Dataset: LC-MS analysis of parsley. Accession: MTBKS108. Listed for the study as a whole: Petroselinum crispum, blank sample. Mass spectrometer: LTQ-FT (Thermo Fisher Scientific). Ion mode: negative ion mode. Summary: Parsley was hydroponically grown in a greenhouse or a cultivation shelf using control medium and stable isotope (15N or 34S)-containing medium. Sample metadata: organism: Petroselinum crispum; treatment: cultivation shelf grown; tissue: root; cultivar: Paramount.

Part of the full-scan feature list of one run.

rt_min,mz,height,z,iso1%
54.11,561.2375,1.4e4,1,36
54.11,1087.5344,1.3e4,1,60
54.11,873.2458,1.2e4,-,-
54.15,699.2653,2.0e4,1,36
54.19,837.2612,6.2e4,1,45
54.19,669.2187,1.6e4,1,34
54.24,577.2867,2.1e4,1,39
54.28,649.2706,6.4e4,1,29
54.28,499.2185,1.6e4,1,25
54.32,663.1562,2.4e4,1,34
54.32,619.1877,1.7e4,1,25
54.44,701.2807,1.3e4,1,37
54.49,676.3016,2.6e4,1,28
54.49,849.2978,1.3e4,1,57
54.53,861.2609,6.2e4,1,45
54.53,325.0750,2.1e4,1,17
54.53,673.3560,1.8e4,1,26
54.53,710.3074,1.4e4,1,26
54.61,1115.3773,1.8e4,1,69
54.61,181.0713,1.4e4,-,-
54.65,772.2962,5.5e4,1,38
54.65,865.2923,2.8e4,1,49
54.65,669.2632,1.3e4,-,-
54.69,870.3096,2.1e4,-,-
54.69,412.1070,1.8e4,1,13
54.74,580.2335,1.2e4,1,27
54.78,565.1715,3.3e4,1,35
54.78,597.2550,1.2e4,1,28
54.86,812.2847,5.9e4,1,31
54.86,869.3062,5.7e4,-,-
54.94,728.3173,2.0e4,1,28
54.98,855.3274,4.3e4,1,41
54.98,520.2487,2.8e4,1,26
54.98,919.3030,2.2e4,1,56
54.98,771.3122,1.5e4,1,36
55.06,814.3008,2.9e4,-,-
55.10,603.2294,1.8e4,1,37
55.19,577.2867,1.6e4,1,33
55.27,708.2917,2.2e4,1,36
55.31,609.2664,1.7e4,-,-
55.31,601.2137,1.4e4,1,34
55.31,712.2752,1.3e4,1,43
55.31,1057.5242,1.3e4,1,56
55.35,631.2242,1.4e4,1,29
55.35,671.3407,1.4e4,1,42
55.39,829.2189,3.7e4,1,40
55.44,901.3329,1.2e4,1,38
55.52,515.2874,3.4e4,1,29
55.56,706.2757,2.6e4,1,36
55.56,1087.5339,1.6e4,1,61
55.65,669.2186,1.6e4,1,40
55.69,648.2957,2.4e4,1,38
55.69,736.2385,1.6e4,1,32
55.69,797.1935,1.4e4,1,39
55.69,843.1991,1.3e4,1,34
55.73,739.2857,1.2e4,1,31
55.85,489.2705,1.8e4,1,31
55.85,487.2547,1.4e4,1,28
55.94,694.3118,3.4e4,1,33
55.98,683.2419,3.1e4,1,26
56.02,662.2859,2.7e4,1,34
56.06,582.2489,2.3e4,1,32
56.11,641.2448,1.8e4,1,34
56.11,181.0713,1.4e4,-,-
56.15,615.1716,5.3e4,1,40
56.18,1088.0367,1.4e4,1,32
56.22,499.2184,1.4e4,1,29
56.26,515.2874,4.4e4,1,25
56.34,181.0716,1.5e4,-,-
56.39,651.1561,2.7e4,1,31
56.39,577.2866,1.7e4,1,29
56.39,738.2543,1.6e4,1,34
56.47,720.2915,1.9e4,1,29
56.51,772.2968,1.7e4,1,40
56.51,555.1144,1.4e4,1,30
56.59,1067.3568,1.8e4,-,-
56.72,1084.5346,1.8e4,1,75
56.76,771.2502,4.2e4,1,40
56.76,955.9925,4.1e4,1,33
56.80,756.2656,3.5e4,1,36
56.84,683.2419,1.4e4,1,31
56.84,607.2145,1.2e4,1,36
56.88,614.2750,1.5e4,1,27
56.96,770.2805,3.1e4,-,-
56.96,671.3407,1.7e4,1,32
57.00,694.3118,4.7e4,1,35
57.00,557.2601,2.7e4,1,23
57.05,415.1794,3.3e4,1,19
57.13,181.0715,1.6e4,-,-
57.17,722.3070,2.7e4,1,38
57.17,643.2603,1.7e4,1,28
57.26,724.2750,5.4e4,1,33
57.30,565.1713,3.8e4,1,28
57.51,531.0813,2.0e4,1,23
57.51,579.3021,1.8e4,1,23
57.51,487.2548,1.4e4,1,28
57.55,883.1930,3.4e4,1,42
57.55,855.2349,1.7e4,1,38
57.59,648.2954,2.9e4,1,36
57.67,862.1656,1.5e4,1,53
